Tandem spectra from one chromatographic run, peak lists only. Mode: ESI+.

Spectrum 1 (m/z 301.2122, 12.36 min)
MZ:125.139 | ab:75
MZ:135.029 | ab:84
MZ:196.138 | ab:82
MZ:202.171 | ab:90
MZ:240.246 | ab:91
MZ:258.251 | ab:194
MZ:259.257 | ab:194
MZ:276.262 | ab:151
MZ:282.292 | ab:82
MZ:301.210 | ab:999

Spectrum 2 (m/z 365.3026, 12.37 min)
MZ:121.102 | ab:176
MZ:124.996 | ab:119
MZ:161.133 | ab:103
MZ:184.074 | ab:125
MZ:247.224 | ab:138
MZ:264.262 | ab:112
MZ:301.210 | ab:121
MZ:326.075 | ab:121
MZ:348.165 | ab:132
MZ:365.303 | ab:999

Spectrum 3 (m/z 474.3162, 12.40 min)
MZ:116.053 | ab:125
MZ:163.112 | ab:123
MZ:270.985 | ab:234
MZ:286.844 | ab:115
MZ:360.274 | ab:113
MZ:441.315 | ab:125
MZ:467.294 | ab:117
MZ:471.334 | ab:142
MZ:472.378 | ab:117
MZ:474.316 | ab:999

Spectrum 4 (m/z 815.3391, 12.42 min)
MZ:116.052 | ab:98
MZ:140.143 | ab:95
MZ:172.115 | ab:395
MZ:184.073 | ab:632
MZ:185.077 | ab:58
MZ:439.132 | ab:999
MZ:440.134 | ab:308
MZ:441.131 | ab:428
MZ:442.134 | ab:75
MZ:813.684 | ab:110

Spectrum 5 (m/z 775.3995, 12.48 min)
MZ:116.053 | ab:205
MZ:167.083 | ab:164
MZ:172.114 | ab:999
MZ:173.116 | ab:272
MZ:174.140 | ab:232
MZ:184.070 | ab:242
MZ:399.192 | ab:759
MZ:498.907 | ab:183
MZ:686.198 | ab:164
MZ:765.497 | ab:170

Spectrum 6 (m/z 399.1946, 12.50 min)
MZ:116.053 | ab:131
MZ:172.115 | ab:999
MZ:172.152 | ab:106
MZ:173.114 | ab:159
MZ:184.080 | ab:189
MZ:265.939 | ab:115
MZ:270.870 | ab:151
MZ:329.238 | ab:115
MZ:340.711 | ab:104
MZ:399.191 | ab:292

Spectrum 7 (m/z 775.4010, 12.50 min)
MZ:136.007 | ab:116
MZ:165.011 | ab:125
MZ:172.115 | ab:661
MZ:184.071 | ab:163
MZ:362.923 | ab:185
MZ:399.194 | ab:999
MZ:400.191 | ab:208
MZ:401.183 | ab:169
MZ:402.189 | ab:141
MZ:736.629 | ab:119

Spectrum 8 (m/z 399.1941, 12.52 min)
MZ:116.049 | ab:195
MZ:117.056 | ab:88
MZ:135.008 | ab:90
MZ:144.094 | ab:91
MZ:172.115 | ab:999
MZ:184.071 | ab:155
MZ:249.256 | ab:90
MZ:309.956 | ab:90
MZ:315.160 | ab:87
MZ:399.188 | ab:112

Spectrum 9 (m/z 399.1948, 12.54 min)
MZ:116.053 | ab:214
MZ:172.115 | ab:999
MZ:172.187 | ab:36
MZ:173.119 | ab:184
MZ:174.108 | ab:120
MZ:247.929 | ab:35
MZ:330.901 | ab:47
MZ:367.998 | ab:42
MZ:397.286 | ab:56
MZ:399.194 | ab:162

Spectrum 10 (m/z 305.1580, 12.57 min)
MZ:144.020 | ab:50
MZ:159.123 | ab:43
MZ:187.108 | ab:45
MZ:222.052 | ab:57
MZ:245.091 | ab:42
MZ:261.120 | ab:46
MZ:283.061 | ab:51
MZ:288.231 | ab:55
MZ:300.865 | ab:58
MZ:305.158 | ab:999

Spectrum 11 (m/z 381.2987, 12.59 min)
MZ:170.988 | ab:89
MZ:172.114 | ab:121
MZ:174.104 | ab:99
MZ:255.068 | ab:92
MZ:264.270 | ab:114
MZ:313.241 | ab:75
MZ:350.266 | ab:75
MZ:364.274 | ab:86
MZ:371.819 | ab:68
MZ:381.296 | ab:999

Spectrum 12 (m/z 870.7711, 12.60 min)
MZ:226.948 | ab:91
MZ:276.133 | ab:102
MZ:362.844 | ab:105
MZ:494.564 | ab:999
MZ:495.345 | ab:92
MZ:495.570 | ab:561
MZ:496.565 | ab:124
MZ:515.052 | ab:100
MZ:626.927 | ab:94
MZ:868.614 | ab:94

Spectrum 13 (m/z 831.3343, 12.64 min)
MZ:116.052 | ab:136
MZ:140.144 | ab:77
MZ:172.115 | ab:377
MZ:173.116 | ab:67
MZ:184.073 | ab:326
MZ:382.062 | ab:61
MZ:439.132 | ab:999
MZ:440.138 | ab:319
MZ:441.130 | ab:626
MZ:442.133 | ab:95

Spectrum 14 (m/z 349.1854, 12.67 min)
MZ:159.028 | ab:71
MZ:184.073 | ab:103
MZ:264.174 | ab:84
MZ:264.271 | ab:92
MZ:280.902 | ab:71
MZ:282.978 | ab:100
MZ:306.281 | ab:64
MZ:311.243 | ab:64
MZ:347.285 | ab:82
MZ:349.182 | ab:999

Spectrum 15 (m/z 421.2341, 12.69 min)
MZ:116.052 | ab:353
MZ:140.138 | ab:251
MZ:172.115 | ab:843
MZ:204.085 | ab:279
MZ:254.249 | ab:999
MZ:299.995 | ab:279
MZ:318.008 | ab:525
MZ:382.075 | ab:881
MZ:400.085 | ab:938
MZ:401.095 | ab:320

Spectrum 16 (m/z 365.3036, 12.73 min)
MZ:140.986 | ab:77
MZ:149.025 | ab:83
MZ:158.960 | ab:66
MZ:184.071 | ab:126
MZ:226.948 | ab:78
MZ:233.230 | ab:71
MZ:255.214 | ab:66
MZ:306.278 | ab:81
MZ:321.124 | ab:71
MZ:365.303 | ab:999

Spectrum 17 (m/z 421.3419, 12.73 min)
MZ:140.139 | ab:138
MZ:172.113 | ab:279
MZ:216.920 | ab:125
MZ:226.957 | ab:113
MZ:254.251 | ab:122
MZ:310.308 | ab:149
MZ:318.004 | ab:116
MZ:382.072 | ab:129
MZ:400.084 | ab:107
MZ:421.338 | ab:999

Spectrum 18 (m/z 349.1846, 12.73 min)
MZ:133.096 | ab:53
MZ:271.237 | ab:65
MZ:288.147 | ab:57
MZ:294.147 | ab:55
MZ:307.261 | ab:59
MZ:309.235 | ab:60
MZ:329.241 | ab:46
MZ:331.303 | ab:65
MZ:347.285 | ab:51
MZ:349.182 | ab:999

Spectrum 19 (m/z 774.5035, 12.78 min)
MZ:150.128 | ab:244
MZ:184.072 | ab:999
MZ:300.941 | ab:236
MZ:368.881 | ab:232
MZ:399.067 | ab:248
MZ:452.192 | ab:236
MZ:525.821 | ab:276
MZ:733.608 | ab:252
MZ:772.621 | ab:288
MZ:774.501 | ab:975

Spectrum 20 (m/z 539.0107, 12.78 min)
MZ:200.956 | ab:264
MZ:282.283 | ab:537
MZ:299.300 | ab:137
MZ:346.788 | ab:167
MZ:404.945 | ab:191
MZ:459.126 | ab:146
MZ:473.310 | ab:177
MZ:498.205 | ab:134
MZ:536.584 | ab:999
MZ:539.003 | ab:254

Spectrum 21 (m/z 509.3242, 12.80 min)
MZ:146.987 | ab:238
MZ:150.128 | ab:247
MZ:173.133 | ab:200
MZ:230.947 | ab:197
MZ:264.051 | ab:244
MZ:269.196 | ab:207
MZ:485.318 | ab:204
MZ:506.569 | ab:210
MZ:507.315 | ab:200
MZ:509.320 | ab:999

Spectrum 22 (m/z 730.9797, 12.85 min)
MZ:141.168 | ab:27
MZ:184.072 | ab:44
MZ:378.289 | ab:50
MZ:378.332 | ab:999
MZ:379.337 | ab:158
MZ:380.343 | ab:34
MZ:589.551 | ab:119
MZ:590.559 | ab:96
MZ:591.573 | ab:77
MZ:730.977 | ab:254

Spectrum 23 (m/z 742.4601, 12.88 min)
MZ:150.131 | ab:263
MZ:184.072 | ab:318
MZ:226.950 | ab:375
MZ:247.734 | ab:188
MZ:273.217 | ab:237
MZ:336.924 | ab:231
MZ:708.459 | ab:999
MZ:708.964 | ab:612
MZ:709.482 | ab:240
MZ:740.561 | ab:372

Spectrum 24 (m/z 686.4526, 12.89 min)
MZ:150.126 | ab:33
MZ:184.085 | ab:22
MZ:226.948 | ab:20
MZ:328.221 | ab:21
MZ:349.838 | ab:19
MZ:422.878 | ab:36
MZ:573.563 | ab:25
MZ:596.155 | ab:23
MZ:683.982 | ab:20
MZ:686.450 | ab:999

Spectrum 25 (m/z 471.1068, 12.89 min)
MZ:116.054 | ab:255
MZ:172.115 | ab:387
MZ:174.080 | ab:87
MZ:194.079 | ab:73
MZ:200.952 | ab:157
MZ:269.987 | ab:77
MZ:288.036 | ab:74
MZ:469.351 | ab:78
MZ:469.465 | ab:130
MZ:471.106 | ab:999

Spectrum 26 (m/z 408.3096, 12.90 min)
MZ:172.114 | ab:265
MZ:184.071 | ab:266
MZ:195.211 | ab:100
MZ:262.254 | ab:132
MZ:264.272 | ab:102
MZ:265.250 | ab:105
MZ:265.273 | ab:173
MZ:268.221 | ab:98
MZ:273.027 | ab:103
MZ:408.309 | ab:999

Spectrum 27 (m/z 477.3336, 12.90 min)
MZ:172.116 | ab:261
MZ:173.119 | ab:158
MZ:174.112 | ab:153
MZ:310.268 | ab:176
MZ:311.310 | ab:144
MZ:341.259 | ab:153
MZ:343.093 | ab:169
MZ:475.099 | ab:553
MZ:475.327 | ab:999
MZ:477.333 | ab:464

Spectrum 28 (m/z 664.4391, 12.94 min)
MZ:174.955 | ab:36
MZ:217.106 | ab:53
MZ:253.279 | ab:40
MZ:404.907 | ab:37
MZ:405.865 | ab:37
MZ:625.441 | ab:36
MZ:661.414 | ab:40
MZ:662.443 | ab:80
MZ:662.667 | ab:54
MZ:664.444 | ab:999

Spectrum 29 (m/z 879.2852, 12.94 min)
MZ:116.057 | ab:57
MZ:172.117 | ab:194
MZ:268.029 | ab:50
MZ:286.036 | ab:67
MZ:288.035 | ab:43
MZ:471.112 | ab:999
MZ:472.113 | ab:309
MZ:473.109 | ab:503
MZ:474.109 | ab:111
MZ:475.110 | ab:129

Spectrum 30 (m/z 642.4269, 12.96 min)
MZ:173.086 | ab:22
MZ:218.111 | ab:19
MZ:243.953 | ab:19
MZ:631.449 | ab:21
MZ:639.446 | ab:19
MZ:639.555 | ab:19
MZ:640.357 | ab:20
MZ:640.463 | ab:20
MZ:640.639 | ab:22
MZ:642.432 | ab:999

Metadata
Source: Lactobacillus fermentum
Acquired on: maXis
Preparation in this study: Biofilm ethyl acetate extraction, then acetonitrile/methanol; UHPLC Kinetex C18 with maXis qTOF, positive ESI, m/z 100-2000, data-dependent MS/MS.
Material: biofilm extract
Dataset: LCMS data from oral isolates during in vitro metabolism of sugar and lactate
